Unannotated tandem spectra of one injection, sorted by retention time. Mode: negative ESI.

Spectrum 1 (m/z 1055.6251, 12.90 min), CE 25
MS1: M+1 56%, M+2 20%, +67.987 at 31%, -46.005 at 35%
low: 965.501 / 101.892 / 647.331
mid: 242.943 / 146.961
top: 174.956

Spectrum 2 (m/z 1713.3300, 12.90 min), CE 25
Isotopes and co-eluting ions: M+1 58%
low: 78.957 / 184.829
mid: 797.658 / 771.647 / 772.648 / 1485.211 / 522.583 / 189.667 / 828.486 / 192.023 / 311.572
top: 112.985

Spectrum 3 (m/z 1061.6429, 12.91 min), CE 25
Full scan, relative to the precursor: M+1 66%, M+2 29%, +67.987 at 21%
low: 457.839 / 747.638 / 336.049 / 269.181 / 203.929 / 301.977 / 402.469 / 78.018
mid: 180.972 / 725.207
top: 112.985

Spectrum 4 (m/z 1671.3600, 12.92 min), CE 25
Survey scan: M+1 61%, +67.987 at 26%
low: 799.654 / 122.985
mid: 168.043 / 78.958
top: 797.657 / 798.661

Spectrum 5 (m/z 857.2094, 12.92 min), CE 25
mid: 168.043 / 78.958
top: 797.657

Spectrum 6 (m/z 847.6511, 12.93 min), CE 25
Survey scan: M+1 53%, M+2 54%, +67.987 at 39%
low: 301.947 / 327.236
mid: 168.043 / 78.958
top: 797.656

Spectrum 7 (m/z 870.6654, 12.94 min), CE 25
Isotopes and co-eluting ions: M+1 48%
mid: 281.250 / 78.958 / 301.946 / 522.396 / 417.242 / 335.297 / 593.216 / 457.808 / 308.280 / 257.835 / 515.292
high: 333.282 / 365.343 / 152.996 / 783.602 / 501.336
top: 305.250 / 810.643

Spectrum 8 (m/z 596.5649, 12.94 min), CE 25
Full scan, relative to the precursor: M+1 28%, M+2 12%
top: 275.207 / 199.526 / 329.468 / 170.285

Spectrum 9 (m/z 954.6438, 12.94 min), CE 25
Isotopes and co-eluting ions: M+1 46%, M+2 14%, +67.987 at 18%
mid: 297.907 / 717.986 / 193.165 / 148.957
top: 112.985

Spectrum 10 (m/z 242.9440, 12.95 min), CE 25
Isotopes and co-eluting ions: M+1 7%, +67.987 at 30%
high: 146.961
top: 174.956

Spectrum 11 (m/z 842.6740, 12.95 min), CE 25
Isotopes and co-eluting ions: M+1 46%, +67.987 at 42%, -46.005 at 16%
high: 782.607 / 573.854 / 309.280 / 335.299 / 242.937 / 436.433 / 76.079 / 101.024 / 152.995 / 605.505
top: 796.671 / 634.618 / 89.024

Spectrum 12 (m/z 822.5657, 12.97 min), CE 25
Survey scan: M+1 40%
mid: 335.298 / 305.250 / 464.318 / 339.331 / 279.234 / 772.642 / 281.250 / 309.284 / 151.946 / 287.326
high: 303.234 / 754.583
top: 307.266

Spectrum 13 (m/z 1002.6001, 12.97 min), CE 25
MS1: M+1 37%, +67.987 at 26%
mid: 174.955 / 660.360 / 149.870 / 710.288
top: 267.968

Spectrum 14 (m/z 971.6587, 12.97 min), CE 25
mid: 119.034 / 647.621 / 161.045 / 143.035 / 85.029 / 83.930 / 427.232 / 183.175 / 100.933 / 180.058 / 115.912
high: 89.024 / 101.024 / 115.920 / 130.983 / 179.056 / 113.024
top: 158.977

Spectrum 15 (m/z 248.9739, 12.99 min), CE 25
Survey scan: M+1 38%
low: 180.912
mid: 112.985
top: 248.974

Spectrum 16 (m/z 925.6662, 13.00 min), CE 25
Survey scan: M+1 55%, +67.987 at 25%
mid: 797.656
top: 112.985

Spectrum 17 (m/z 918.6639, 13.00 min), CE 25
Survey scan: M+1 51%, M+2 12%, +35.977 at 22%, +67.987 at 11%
low: 102.956 / 530.403 / 687.341 / 639.164 / 618.263 / 75.879 / 334.075 / 157.154 / 398.862 / 182.977
mid: 104.953
high: 858.640 / 283.244 / 548.411
top: 327.234

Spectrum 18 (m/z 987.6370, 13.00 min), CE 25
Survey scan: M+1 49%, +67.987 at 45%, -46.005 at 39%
low: 118.965 / 477.539 / 873.886 / 932.934 / 361.011 / 283.132 / 214.071
mid: 112.985
high: 146.960
top: 174.956

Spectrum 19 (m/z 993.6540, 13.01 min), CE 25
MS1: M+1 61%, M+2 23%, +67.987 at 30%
low: 89.024 / 230.075
mid: 180.973 / 797.656 / 947.726
top: 112.985

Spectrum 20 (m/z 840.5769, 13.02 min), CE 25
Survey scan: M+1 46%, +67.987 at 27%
low: 480.311 / 311.297 / 305.251 / 140.012 / 196.038 / 198.160 / 676.243 / 676.924 / 195.987 / 457.402
mid: 281.250 / 301.947
high: 772.589 / 283.265
top: 309.281

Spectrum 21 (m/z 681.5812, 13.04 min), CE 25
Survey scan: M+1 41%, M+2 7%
top: 301.952 / 300.857 / 80.096 / 94.087 / 142.166

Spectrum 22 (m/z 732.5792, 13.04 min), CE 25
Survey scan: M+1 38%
low: 494.374 / 221.199 / 518.341 / 133.913 / 635.182
mid: 255.234
top: 112.985

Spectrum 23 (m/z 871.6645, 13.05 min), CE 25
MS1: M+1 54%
low: 305.251 / 306.253 / 301.903
mid: 168.043 / 78.958
top: 811.672

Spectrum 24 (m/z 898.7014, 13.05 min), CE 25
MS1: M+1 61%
low: 808.668 / 112.985 / 646.621 / 87.008
top: 89.024

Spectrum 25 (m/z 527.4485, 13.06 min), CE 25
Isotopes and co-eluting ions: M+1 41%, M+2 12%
low: 301.893 / 164.853 / 408.845 / 472.141 / 216.984
top: 527.449

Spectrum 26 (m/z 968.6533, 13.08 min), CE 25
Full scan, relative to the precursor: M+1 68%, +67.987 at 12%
low: 159.102 / 99.925 / 509.853 / 371.293 / 277.843 / 122.920
mid: 100.933
top: 115.920 / 158.975

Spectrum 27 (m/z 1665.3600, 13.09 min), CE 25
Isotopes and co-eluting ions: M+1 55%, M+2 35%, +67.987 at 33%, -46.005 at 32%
low: 80.217
mid: 113.024 / 213.548 / 179.056 / 365.343 / 161.046 / 303.236 / 1202.410 / 143.035 / 105.311 / 301.948
high: 646.617 / 89.024 / 647.618 / 101.023 / 119.034
top: 809.674 / 808.668

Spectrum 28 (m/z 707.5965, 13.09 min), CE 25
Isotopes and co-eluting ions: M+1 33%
mid: 599.520 / 586.742 / 527.132 / 259.812
top: 112.985

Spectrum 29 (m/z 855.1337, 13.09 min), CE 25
low: 87.008 / 301.947 / 364.360
mid: 179.056 / 365.344 / 390.375 / 161.046 / 143.034 / 131.035 / 85.029
high: 119.034 / 809.676 / 647.620 / 113.024
top: 89.024 / 646.617 / 808.670 / 101.024

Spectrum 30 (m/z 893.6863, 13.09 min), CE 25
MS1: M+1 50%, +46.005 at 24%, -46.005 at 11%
mid: 187.884 / 781.989
high: 89.024 / 118.965 / 202.988 / 808.669 / 82.953 / 101.024 / 119.035
top: 84.008 / 646.617

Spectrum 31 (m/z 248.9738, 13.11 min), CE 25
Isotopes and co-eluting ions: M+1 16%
low: 112.985 / 230.845 / 241.195
top: 248.974

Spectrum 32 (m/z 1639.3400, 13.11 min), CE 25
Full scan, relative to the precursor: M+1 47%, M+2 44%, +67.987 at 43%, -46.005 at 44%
mid: 113.024 / 179.056 / 339.327 / 299.317 / 335.138
high: 101.023 / 119.034 / 647.618 / 303.233 / 1193.561
top: 809.677 / 89.024 / 783.655 / 808.672 / 782.654 / 646.615 / 620.601 / 621.600

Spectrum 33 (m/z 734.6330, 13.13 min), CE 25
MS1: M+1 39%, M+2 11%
low: 632.404 / 149.820 / 340.288 / 329.777
top: 89.024

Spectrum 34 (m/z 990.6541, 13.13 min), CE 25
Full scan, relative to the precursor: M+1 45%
mid: 180.973 / 146.961 / 786.770 / 695.019 / 415.302 / 93.886 / 93.893
high: 174.956
top: 112.985

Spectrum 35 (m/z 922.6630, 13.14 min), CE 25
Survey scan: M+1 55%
low: 830.644 / 862.665
top: 112.985

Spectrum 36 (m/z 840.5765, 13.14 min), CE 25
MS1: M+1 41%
low: 347.001
mid: 253.217 / 283.263 / 337.310 / 457.821
high: 772.590 / 311.297 / 309.281
top: 281.249

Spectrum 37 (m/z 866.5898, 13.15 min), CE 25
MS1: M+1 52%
mid: 866.602 / 253.218 / 118.966 / 335.296 / 82.953 / 612.114 / 459.011 / 174.085 / 130.962 / 156.137
high: 798.606 / 337.312
top: 281.250

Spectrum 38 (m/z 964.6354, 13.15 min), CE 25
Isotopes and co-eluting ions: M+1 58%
mid: 180.973 / 174.956 / 958.709 / 828.181 / 86.866 / 119.992 / 632.151 / 565.321
top: 112.985

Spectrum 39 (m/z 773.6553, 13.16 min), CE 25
low: 283.266 / 340.332 / 339.328 / 284.269 / 337.314 / 140.012
mid: 282.253 / 78.958 / 253.218 / 309.281 / 311.297 / 310.285 / 312.300 / 254.221 / 126.904
high: 168.043 / 281.249
top: 773.660

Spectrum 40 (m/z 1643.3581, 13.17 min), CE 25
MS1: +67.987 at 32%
low: 78.958 / 800.671 / 166.628 / 644.032 / 443.743 / 374.314 / 468.329 / 270.715 / 143.395 / 301.869
mid: 773.657 / 798.658 / 168.043 / 797.658
top: 799.672

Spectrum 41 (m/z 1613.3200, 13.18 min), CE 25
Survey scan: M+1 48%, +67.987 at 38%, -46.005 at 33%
mid: 93.534 / 156.610 / 244.033 / 402.225 / 192.969 / 99.531
high: 621.605 / 798.600 / 89.023 / 101.024
top: 783.660 / 281.251 / 782.650

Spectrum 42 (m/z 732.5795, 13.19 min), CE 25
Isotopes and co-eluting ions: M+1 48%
low: 512.963 / 177.028
mid: 87.008 / 255.234
top: 112.985

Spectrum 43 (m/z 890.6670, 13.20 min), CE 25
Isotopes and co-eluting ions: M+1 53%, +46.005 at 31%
mid: 327.277 / 229.195 / 479.571 / 375.736
high: 283.244 / 822.602 / 830.655 / 339.331
top: 327.235 / 303.234

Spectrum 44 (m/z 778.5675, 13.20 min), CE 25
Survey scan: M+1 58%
mid: 255.234 / 100.933 / 718.541 / 303.235 / 421.080 / 443.793 / 102.850 / 192.909
top: 115.920 / 158.976

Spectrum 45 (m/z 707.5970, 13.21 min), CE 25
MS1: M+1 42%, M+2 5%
high: 390.926 / 133.033
top: 87.008 / 427.259 / 529.768

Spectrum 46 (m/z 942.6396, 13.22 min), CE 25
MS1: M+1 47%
mid: 232.114 / 687.972 / 427.104 / 325.210
high: 100.933
top: 115.920 / 112.985 / 158.975

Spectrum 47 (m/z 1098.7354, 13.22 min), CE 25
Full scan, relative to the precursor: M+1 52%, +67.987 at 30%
mid: 620.752 / 682.619 / 513.966
high: 174.955 / 984.739
top: 112.985

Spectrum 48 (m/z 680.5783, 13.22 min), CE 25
top: 359.026 / 390.299 / 216.909

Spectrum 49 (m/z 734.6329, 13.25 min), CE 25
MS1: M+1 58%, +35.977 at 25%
mid: 112.985 / 301.947 / 478.117 / 640.332 / 247.877 / 397.752
top: 89.024

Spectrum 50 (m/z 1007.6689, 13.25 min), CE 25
low: 161.047 / 217.848
mid: 961.732 / 89.024 / 811.673 / 101.024 / 180.973 / 113.024 / 119.034 / 179.057
top: 112.985

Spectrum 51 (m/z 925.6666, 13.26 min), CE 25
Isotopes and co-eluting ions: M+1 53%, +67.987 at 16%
low: 362.934 / 197.215
mid: 301.904 / 797.661
top: 112.985

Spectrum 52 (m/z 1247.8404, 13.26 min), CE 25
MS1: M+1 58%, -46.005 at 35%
high: 89.024 / 202.072 / 682.885 / 844.961
top: 1201.823

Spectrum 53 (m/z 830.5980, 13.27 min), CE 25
low: 107.085 / 502.369
mid: 622.608 / 770.575 / 520.379 / 89.024 / 119.034 / 229.197 / 301.947 / 101.024 / 113.024 / 682.736 / 406.812 / 621.602
high: 283.244 / 784.655
top: 281.249 / 327.235

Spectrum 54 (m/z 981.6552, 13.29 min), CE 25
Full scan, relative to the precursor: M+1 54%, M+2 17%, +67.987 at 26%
low: 301.946
mid: 180.973 / 785.658
top: 112.985

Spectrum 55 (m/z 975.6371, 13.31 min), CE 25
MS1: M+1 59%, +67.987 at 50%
high: 146.961
top: 174.956

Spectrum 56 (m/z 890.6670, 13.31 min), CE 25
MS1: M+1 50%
low: 230.851
mid: 89.024 / 303.234 / 418.993 / 786.650
high: 283.243 / 830.641
top: 327.235

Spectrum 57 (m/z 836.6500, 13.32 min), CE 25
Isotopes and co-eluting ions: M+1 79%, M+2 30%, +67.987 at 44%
low: 785.657 / 160.145 / 142.159
mid: 168.043 / 768.594 / 335.297 / 363.326 / 776.671 / 836.655 / 303.234 / 305.252 / 291.235 / 78.958 / 331.269
high: 321.282
top: 786.660

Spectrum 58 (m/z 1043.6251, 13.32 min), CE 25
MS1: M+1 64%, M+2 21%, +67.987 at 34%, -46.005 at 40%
low: 189.009 / 271.284 / 88.977 / 377.284 / 125.944
mid: 242.944 / 146.961
top: 174.956

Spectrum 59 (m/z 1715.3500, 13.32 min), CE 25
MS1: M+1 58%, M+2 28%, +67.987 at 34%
low: 200.561 / 217.849 / 1564.677 / 113.989 / 444.489 / 977.763 / 337.884 / 443.145 / 357.390 / 88.421 / 453.518 / 135.544
mid: 786.660 / 785.654
top: 112.985

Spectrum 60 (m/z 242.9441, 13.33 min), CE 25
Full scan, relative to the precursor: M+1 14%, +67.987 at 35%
low: 189.007
high: 146.961
top: 174.956

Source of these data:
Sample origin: Homo sapiens
MS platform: ABI Sciex 6600 TripleTOF
Strain: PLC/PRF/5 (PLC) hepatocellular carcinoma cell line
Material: Cultured cells
Genotype: wild type
Sample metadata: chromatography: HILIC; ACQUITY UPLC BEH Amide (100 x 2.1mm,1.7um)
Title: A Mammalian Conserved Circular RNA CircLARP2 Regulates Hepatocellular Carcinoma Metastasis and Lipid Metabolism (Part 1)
